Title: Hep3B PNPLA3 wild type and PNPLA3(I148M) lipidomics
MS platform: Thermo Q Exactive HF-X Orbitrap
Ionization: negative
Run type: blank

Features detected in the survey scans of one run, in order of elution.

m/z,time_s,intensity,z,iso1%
841.628,1389,4.6e4,-,-
678.547,1390,4.9e4,-,-
585.344,1390,3.8e4,-,-
387.011,1390,3.6e4,-,-
752.721,1390,3.2e4,-,-
748.764,1390,3.1e4,-,-
483.469,1390,2.9e4,-,-
503.882,1390,2.7e4,-,-
807.780,1391,4.0e4,-,-
795.635,1391,3.6e4,-,-
230.986,1391,3.3e4,-,-
617.518,1391,2.6e4,-,-
823.810,1391,2.4e4,-,-
556.950,1392,3.5e4,-,-
570.518,1392,5.3e4,-,-
248.886,1392,4.3e4,-,-
650.654,1392,4.0e4,-,-
469.426,1392,3.9e4,-,-
825.632,1392,3.5e4,-,-
745.780,1392,3.4e4,-,-
593.443,1392,2.4e4,-,-
563.466,1392,2.3e4,-,-
398.372,1393,6.1e4,-,-
873.901,1393,4.4e4,-,-
659.454,1393,4.0e4,-,-
297.059,1393,3.3e4,-,-
726.949,1393,3.1e4,-,-
225.897,1393,2.1e4,-,-
703.734,1394,3.2e4,-,-
239.129,1394,3.0e4,-,-
503.936,1394,2.4e4,-,-
295.951,1395,3.3e4,-,-
507.478,1395,3.1e4,-,-
299.980,1395,3.0e4,-,-
207.088,1395,2.9e4,-,-
692.701,1395,2.8e4,-,-
553.502,1396,4.8e4,-,-
585.534,1396,4.4e4,-,-
776.795,1396,4.4e4,-,-
329.233,1396,4.3e4,-,-
846.874,1396,3.4e4,-,-
815.861,1396,2.7e4,-,-
248.945,1397,5.7e4,-,-
355.322,1397,3.8e4,-,-
229.144,1397,2.9e4,-,-
705.574,1397,2.9e4,-,-
851.843,1397,2.8e4,-,-
613.566,1398,3.8e4,-,-
774.645,1398,3.6e4,-,-
693.653,1398,3.6e4,-,-
708.900,1398,2.7e4,-,-
742.632,1399,5.7e4,-,-
764.608,1399,3.4e4,-,-
451.416,1399,3.1e4,-,-
485.403,1399,3.1e4,-,-
454.999,1399,2.9e4,-,-
330.036,1399,2.7e4,-,-
540.509,1399,2.4e4,-,-
541.446,1399,2.3e4,-,-
493.463,1400,4.6e4,-,-
1141.843,1400,4.5e4,-,-
260.036,1400,4.1e4,-,-
387.011,1400,3.6e4,-,-
627.539,1400,3.3e4,-,-
401.925,1400,3.2e4,-,-
430.928,1400,3.0e4,-,-
341.306,1400,3.0e4,-,-
257.176,1400,2.8e4,-,-
718.615,1400,2.7e4,-,-
313.239,1400,4.2e4,-,-
407.169,1400,3.9e4,-,-
299.259,1400,3.4e4,-,-
829.877,1400,3.3e4,-,-
801.845,1400,3.2e4,-,-
497.421,1400,3.0e4,-,-
549.525,1400,2.8e4,-,-
271.192,1400,2.2e4,-,-
229.090,1401,3.4e4,-,-
203.060,1401,3.4e4,-,-
525.452,1401,3.3e4,-,-
570.518,1402,4.6e4,-,-
226.965,1402,4.5e4,-,-
593.443,1402,4.2e4,-,-
351.987,1402,3.1e4,-,-
271.228,1403,2.8e4,-,-
509.459,1403,2.2e4,-,-
825.633,1404,4.0e4,-,-
510.881,1404,3.4e4,-,-
711.654,1405,4.6e4,-,-
359.071,1405,3.9e4,-,-
674.935,1405,3.6e4,-,-
482.336,1405,3.5e4,-,-
626.580,1405,3.5e4,-,-
658.961,1405,3.1e4,-,-
1154.036,1405,2.8e4,-,-
521.494,1406,3.4e4,-,-
1030.876,1406,3.3e4,-,-
888.923,1406,2.9e4,-,-
1019.839,1406,2.8e4,-,-
333.938,1406,2.7e4,-,-
248.969,1406,2.5e4,-,-
582.880,1406,2.5e4,-,-
513.434,1407,5.8e4,-,-
248.887,1407,4.8e4,-,-
231.925,1407,3.6e4,-,-
719.729,1407,3.5e4,-,-
362.876,1407,2.8e4,-,-
472.407,1407,3.2e4,-,-
317.232,1407,2.6e4,-,-
831.647,1408,3.4e4,-,-
207.088,1408,2.5e4,-,-
615.503,1409,4.7e4,-,-
823.623,1409,4.0e4,-,-
384.921,1409,3.6e4,-,-
250.981,1409,2.3e4,-,-
443.373,1410,3.5e4,-,-
526.473,1410,3.4e4,-,-
672.860,1410,2.9e4,-,-
512.477,1410,2.5e4,-,-
486.003,1410,2.3e4,-,-
731.765,1411,3.7e4,-,-
430.928,1411,3.4e4,-,-
390.870,1411,3.0e4,-,-
462.323,1412,7.3e4,-,-
758.650,1412,6.0e4,-,-
655.572,1412,3.3e4,-,-
497.421,1412,3.0e4,-,-
456.414,1412,2.5e4,-,-
537.434,1412,2.4e4,-,-
451.416,1413,3.8e4,-,-
560.443,1413,3.1e4,-,-
679.661,1413,2.7e4,-,-
231.938,1413,2.7e4,-,-
556.950,1414,3.4e4,-,-
245.901,1414,3.0e4,-,-
703.734,1414,2.9e4,-,-
1097.859,1414,2.4e4,-,-
703.591,1415,6.4e4,-,-
708.900,1415,4.0e4,-,-
1126.004,1415,3.8e4,-,-
212.999,1415,3.6e4,-,-
825.633,1415,3.5e4,-,-
887.917,1415,3.2e4,-,-
901.933,1415,2.9e4,-,-
317.951,1415,2.1e4,-,-
243.160,1415,4.1e4,-,-
636.638,1415,3.8e4,-,-
530.310,1415,3.1e4,-,-
601.487,1415,2.8e4,-,-
541.446,1415,2.6e4,-,-
250.109,1415,2.3e4,-,-
207.088,1415,2.2e4,-,-
232.980,1416,3.6e4,-,-
479.447,1417,4.0e4,-,-
860.890,1417,3.8e4,-,-
578.869,1417,3.6e4,-,-
257.052,1417,3.0e4,-,-
630.447,1417,2.9e4,-,-
745.781,1417,2.6e4,-,-
290.866,1418,3.5e4,-,-
285.000,1418,3.4e4,-,-
787.829,1418,3.4e4,-,-
653.609,1418,2.9e4,-,-
1098.975,1419,4.0e4,-,-
770.961,1419,3.2e4,-,-
285.207,1419,2.7e4,-,-
841.628,1420,4.7e4,-,-
646.857,1420,4.0e4,-,-
851.841,1420,3.2e4,-,-
472.407,1420,3.2e4,-,-
249.033,1421,5.3e4,-,-
471.387,1421,5.0e4,-,-
650.516,1421,4.3e4,-,-
774.644,1421,3.6e4,-,-
469.913,1421,3.5e4,-,-
733.744,1421,3.5e4,-,-
345.263,1421,2.7e4,-,-
299.980,1421,2.6e4,-,-
655.572,1421,2.6e4,-,-
698.871,1421,2.5e4,-,-
1126.005,1422,4.1e4,-,-
226.964,1422,2.8e4,-,-
722.587,1422,2.6e4,-,-
1155.039,1422,2.3e4,-,-
503.882,1422,4.1e4,-,-
463.326,1422,3.1e4,-,-
773.813,1422,2.9e4,-,-
1097.973,1423,3.5e4,-,-
313.971,1423,2.7e4,-,-
229.144,1423,2.3e4,-,-
724.873,1424,4.7e4,-,-
599.508,1424,4.6e4,-,-
426.920,1424,3.2e4,-,-
319.023,1424,2.9e4,-,-
275.077,1424,2.5e4,-,-
597.546,1425,7.4e4,1,57
484.445,1425,4.5e4,-,-
585.344,1425,3.5e4,-,-
233.154,1425,3.5e4,-,-
705.575,1425,3.4e4,-,-
